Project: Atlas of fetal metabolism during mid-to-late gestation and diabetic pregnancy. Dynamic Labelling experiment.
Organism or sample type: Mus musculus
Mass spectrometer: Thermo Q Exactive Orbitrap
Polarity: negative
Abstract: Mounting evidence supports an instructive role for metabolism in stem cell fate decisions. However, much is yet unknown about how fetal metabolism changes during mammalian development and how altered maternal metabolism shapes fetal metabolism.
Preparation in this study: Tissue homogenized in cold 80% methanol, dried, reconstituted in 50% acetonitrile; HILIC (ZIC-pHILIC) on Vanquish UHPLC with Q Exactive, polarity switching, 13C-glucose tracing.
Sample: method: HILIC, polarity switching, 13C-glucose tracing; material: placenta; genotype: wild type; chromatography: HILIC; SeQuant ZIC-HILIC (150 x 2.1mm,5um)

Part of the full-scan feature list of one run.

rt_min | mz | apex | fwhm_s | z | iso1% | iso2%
9.48 | 806.232 | 3.3e4 | 20 | - | - | -
9.48 | 309.992 | 3.2e4 | 39 | - | - | -
9.48 | 145.097 | 2.9e4 | 26 | - | - | -
9.48 | 256.952 | 2.6e4 | 20 | - | - | -
9.48 | 351.037 | 1.9e4 | 23 | - | - | -
9.48 | 468.931 | 1.9e4 | 16 | - | - | -
9.53 | 535.036 | 2.5e5 | 20 | 1 | 20 | -
9.53 | 390.953 | 1.2e5 | 23 | - | - | -
9.53 | 503.161 | 8.9e4 | 26 | 1 | 19 | -
9.53 | 217.973 | 8.5e4 | 16 | - | - | -
9.53 | 135.033 | 5.4e4 | 26 | - | - | -
9.53 | 486.031 | 5.3e4 | 13 | - | - | -
9.53 | 587.181 | 3.4e4 | 20 | - | - | -
9.53 | 605.192 | 3.4e4 | 56 | - | - | -
9.53 | 383.119 | 2.8e4 | 20 | - | - | -
9.53 | 297.243 | 2.0e4 | 241 | - | - | -
9.53 | 135.036 | 1.9e4 | 20 | - | - | -
9.59 | 282.020 | 2.2e5 | 16 | 2 | 20 | -
9.59 | 565.954 | 2.0e5 | 16 | - | - | -
9.59 | 79.956 | 1.8e5 | 16 | - | - | -
9.59 | 106.979 | 1.8e5 | 16 | - | - | -
9.59 | 647.928 | 1.5e5 | 16 | - | - | -
9.59 | 158.924 | 1.0e5 | 16 | - | - | -
9.59 | 583.964 | 8.3e4 | 16 | - | - | -
9.59 | 125.005 | 7.3e4 | 13 | - | - | -
9.59 | 338.988 | 7.2e4 | 13 | - | - | -
9.59 | 645.920 | 7.0e4 | 16 | - | - | -
9.59 | 182.996 | 6.6e4 | 16 | - | - | -
9.59 | 609.961 | 6.3e4 | 16 | - | - | -
9.59 | 603.964 | 6.2e4 | 13 | - | - | -
9.59 | 513.973 | 6.1e4 | 13 | - | - | -
9.59 | 222.061 | 5.9e4 | 13 | - | - | -
9.59 | 262.993 | 5.7e4 | 13 | - | - | -
9.59 | 270.028 | 5.5e4 | 23 | - | - | -
9.59 | 449.033 | 4.9e4 | 13 | - | - | -
9.59 | 668.988 | 4.6e4 | 16 | - | - | -
9.59 | 641.920 | 4.5e4 | 13 | - | - | -
9.59 | 745.905 | 3.7e4 | 13 | - | - | -
9.59 | 545.171 | 3.3e4 | 23 | - | - | -
9.59 | 125.003 | 3.3e4 | 16 | - | - | -
9.59 | 360.970 | 2.9e4 | 13 | - | - | -
9.59 | 565.925 | 2.8e4 | 13 | - | - | -
9.59 | 258.038 | 2.8e4 | 39 | - | - | -
9.59 | 240.547 | 2.5e4 | 13 | - | - | -
9.59 | 567.153 | 2.5e4 | 20 | - | - | -
9.59 | 173.081 | 1.8e4 | 87 | - | - | -
9.59 | 97.028 | 1.8e4 | 57 | - | - | -
9.64 | 289.115 | 2.1e5 | 13 | - | - | -
9.64 | 549.951 | 1.9e5 | 20 | - | - | -
9.64 | 685.005 | 1.4e5 | 16 | - | - | -
9.64 | 543.943 | 9.3e4 | 16 | - | - | -
9.64 | 669.021 | 8.3e4 | 13 | - | - | -
9.64 | 643.023 | 7.6e4 | 13 | - | - | -
9.64 | 609.010 | 7.0e4 | 13 | - | - | -
9.64 | 706.987 | 6.5e4 | 16 | - | - | -
9.64 | 717.075 | 6.4e4 | 13 | - | - | -
9.64 | 78.955 | 6.1e4 | 16 | - | - | -
9.64 | 739.057 | 5.8e4 | 20 | - | - | -
9.64 | 104.034 | 5.7e4 | 16 | - | - | -
9.64 | 504.083 | 5.3e4 | 16 | - | - | -
9.64 | 330.059 | 5.2e4 | 16 | - | - | -
9.64 | 522.040 | 4.8e4 | 13 | - | - | -
9.64 | 669.909 | 3.9e4 | 20 | - | - | -
9.64 | 587.936 | 3.8e4 | 13 | - | - | -
9.64 | 663.902 | 2.8e4 | 13 | - | - | -
9.64 | 606.073 | 2.8e4 | 16 | - | - | -
9.64 | 398.955 | 2.2e4 | 23 | - | - | -
9.64 | 199.096 | 1.5e4 | 36 | - | - | -
9.69 | 230.996 | 2.6e5 | 16 | - | - | -
9.69 | 208.028 | 1.0e5 | 16 | - | - | -
9.69 | 323.028 | 6.1e4 | 16 | - | - | -
9.69 | 385.605 | 5.7e4 | 13 | - | - | -
9.69 | 466.942 | 5.6e4 | 30 | - | - | -
9.69 | 172.991 | 2.0e4 | 50 | - | - | -
9.69 | 300.902 | 1.7e4 | 67 | - | - | -
9.75 | 175.035 | 3.0e5 | 13 | - | - | -
9.75 | 296.007 | 2.2e5 | 36 | 1 | 8 | -
9.75 | 271.999 | 1.7e5 | 17 | - | - | -
9.75 | 388.965 | 1.6e5 | 33 | - | - | -
9.75 | 239.003 | 1.1e5 | 36 | - | - | -
9.75 | 384.032 | 1.1e5 | 10 | - | - | -
9.75 | 254.990 | 9.8e4 | 13 | - | - | -
9.75 | 308.978 | 7.9e4 | 10 | - | - | -
9.75 | 357.070 | 7.6e4 | 13 | - | - | -
9.75 | 338.886 | 7.4e4 | 47 | - | - | -
9.75 | 316.980 | 6.4e4 | 36 | - | - | -
9.75 | 211.000 | 6.3e4 | 13 | - | - | -
9.75 | 260.910 | 5.1e4 | 80 | - | - | -
9.75 | 313.034 | 3.8e4 | 33 | - | - | -
9.75 | 364.081 | 3.8e4 | 13 | - | - | -
9.75 | 238.006 | 3.6e4 | 26 | - | - | -
9.75 | 274.872 | 3.0e4 | 43 | - | - | -
9.75 | 278.920 | 2.0e4 | 54 | - | - | -
9.75 | 356.897 | 2.0e4 | 34 | - | - | -
9.75 | 231.087 | 1.9e4 | 17 | - | - | -
9.75 | 351.099 | 1.7e4 | 37 | - | - | -
9.75 | 305.215 | 1.5e4 | 31 | - | - | -
9.75 | 156.102 | 1.3e4 | 20 | - | - | -
9.81 | 252.924 | 2.0e5 | 30 | - | - | -
9.81 | 536.067 | 1.6e5 | 13 | - | - | -
9.81 | 387.107 | 1.5e5 | 17 | - | - | -
9.81 | 450.129 | 1.2e5 | 17 | - | - | -
9.81 | 319.000 | 9.4e4 | 13 | - | - | -
9.81 | 431.097 | 9.4e4 | 17 | - | - | -
9.81 | 402.080 | 7.8e4 | 13 | - | - | -
9.81 | 330.901 | 5.6e4 | 30 | - | - | -
9.81 | 158.943 | 3.8e4 | 80 | - | - | -
9.81 | 235.912 | 3.8e4 | 27 | - | - | -
9.81 | 150.022 | 3.5e4 | 13 | - | - | -
9.81 | 390.868 | 2.5e4 | 24 | - | - | -
9.81 | 140.985 | 1.6e4 | 53 | - | - | -
9.81 | 141.002 | 1.5e4 | 20 | - | - | -
9.81 | 235.991 | 1.4e4 | 20 | - | - | -
9.81 | 94.976 | 1.2e4 | 37 | - | - | -
9.86 | 317.098 | 2.7e5 | 13 | - | - | -
9.86 | 262.032 | 2.2e5 | 13 | - | - | -
9.86 | 246.061 | 2.1e5 | 13 | - | - | -
9.86 | 519.051 | 1.9e5 | 13 | - | - | -
9.86 | 378.980 | 1.9e5 | 13 | - | - | -
9.86 | 282.028 | 1.8e5 | 23 | - | - | -
9.86 | 356.998 | 1.7e5 | 13 | - | - | -
9.86 | 414.976 | 1.4e5 | 13 | - | - | -
9.86 | 199.000 | 1.3e5 | 17 | - | - | -
9.86 | 158.081 | 1.1e5 | 17 | - | - | -
9.86 | 416.965 | 9.8e4 | 13 | - | - | -
9.86 | 281.004 | 8.5e4 | 13 | - | - | -
9.86 | 300.978 | 8.4e4 | 17 | - | - | -
9.86 | 202.071 | 7.3e4 | 17 | - | - | -
9.86 | 445.014 | 6.6e4 | 13 | - | - | -
9.86 | 447.061 | 6.6e4 | 13 | - | - | -
9.86 | 160.961 | 5.9e4 | 13 | - | - | -
9.86 | 138.979 | 5.8e4 | 13 | - | - | -
9.86 | 265.972 | 4.1e4 | 17 | - | - | -
9.86 | 440.972 | 3.7e4 | 10 | - | - | -
9.86 | 325.184 | 1.5e4 | 34 | - | - | -
9.86 | 178.917 | 1.4e4 | 31 | - | - | -
9.86 | 297.152 | 1.2e4 | 24 | - | - | -
9.92 | 209.029 | 1.8e5 | 34 | - | - | -
9.92 | 312.890 | 1.6e5 | 30 | 1 | 16 | -
9.92 | 340.939 | 1.5e5 | 24 | - | - | -
9.92 | 244.952 | 1.4e5 | 24 | - | - | -
9.92 | 166.974 | 9.1e4 | 17 | - | - | -
9.92 | 294.880 | 6.3e4 | 27 | - | - | -
9.92 | 118.997 | 5.2e4 | 31 | - | - | -
9.92 | 196.928 | 4.9e4 | 50 | - | - | -
9.92 | 503.118 | 4.6e4 | 13 | - | - | -
9.92 | 294.028 | 3.9e4 | 13 | - | - | -
9.92 | 515.111 | 3.1e4 | 17 | - | - | -
9.92 | 253.923 | 2.4e4 | 20 | - | - | -
9.92 | 311.168 | 2.3e4 | 40 | - | - | -
9.92 | 103.998 | 1.8e4 | 159 | - | - | -
9.92 | 176.943 | 1.7e4 | 24 | - | - | -
9.92 | 166.060 | 1.4e4 | 31 | - | - | -
9.97 | 139.006 | 3.0e5 | 37 | - | - | -
9.97 | 742.067 | 1.8e5 | 17 | - | - | -
9.97 | 201.135 | 7.7e4 | 17 | - | - | -
9.97 | 286.013 | 5.7e4 | 47 | - | - | -
9.97 | 149.008 | 5.4e4 | 17 | - | - | -
9.97 | 263.041 | 5.0e4 | 27 | - | - | -
9.97 | 175.024 | 4.3e4 | 20 | - | - | -
9.97 | 295.966 | 3.4e4 | 27 | - | - | -
9.97 | 925.243 | 2.9e4 | 20 | - | - | -
9.97 | 215.055 | 2.6e4 | 57 | - | - | -
9.97 | 236.921 | 2.1e4 | 37 | - | - | -
9.97 | 256.895 | 2.0e4 | 37 | - | - | -
9.97 | 167.943 | 2.0e4 | 41 | - | - | -
9.97 | 331.071 | 1.6e4 | 37 | - | - | -
9.97 | 173.008 | 1.5e4 | 27 | - | - | -
9.97 | 126.055 | 1.1e4 | 24 | - | - | -
10.03 | 187.995 | 2.9e5 | 24 | - | - | -
10.03 | 827.266 | 2.2e5 | 24 | 1 | 33 | 11
10.03 | 288.959 | 2.2e5 | 17 | - | - | -
10.03 | 366.936 | 1.9e5 | 17 | - | - | -
10.03 | 316.034 | 1.9e5 | 17 | - | - | -
10.03 | 274.140 | 1.1e5 | 17 | - | - | -
10.03 | 154.974 | 8.9e4 | 14 | - | - | -
10.03 | 254.033 | 7.8e4 | 17 | - | - | -
10.03 | 229.951 | 7.1e4 | 14 | - | - | -
10.03 | 318.094 | 6.1e4 | 14 | - | - | -
10.03 | 304.919 | 5.7e4 | 14 | - | - | -
10.03 | 287.962 | 5.5e4 | 14 | - | - | -
10.03 | 349.053 | 4.6e4 | 20 | - | - | -
10.03 | 350.859 | 3.1e4 | 51 | - | - | -
10.03 | 849.247 | 2.9e4 | 17 | - | - | -
10.03 | 155.946 | 2.6e4 | 37 | - | - | -
10.03 | 214.939 | 2.4e4 | 34 | - | - | -
10.03 | 357.106 | 2.2e4 | 31 | - | - | -
10.03 | 300.039 | 2.1e4 | 24 | - | - | -
10.03 | 284.910 | 2.0e4 | 20 | - | - | -
10.03 | 121.039 | 1.6e4 | 34 | - | - | -
10.03 | 198.936 | 1.6e4 | 41 | - | - | -
10.03 | 240.889 | 1.5e4 | 34 | - | - | -
10.03 | 337.899 | 1.4e4 | 24 | - | - | -
10.08 | 402.010 | 2.4e5 | 14 | - | - | -
10.08 | 206.967 | 2.0e5 | 17 | - | - | -
10.08 | 168.980 | 2.0e5 | 14 | - | - | -
10.08 | 243.061 | 8.7e4 | 14 | - | - | -
10.08 | 228.949 | 5.8e4 | 17 | - | - | -
10.08 | 224.915 | 5.2e4 | 50 | - | - | -
10.08 | 304.944 | 5.2e4 | 17 | - | - | -
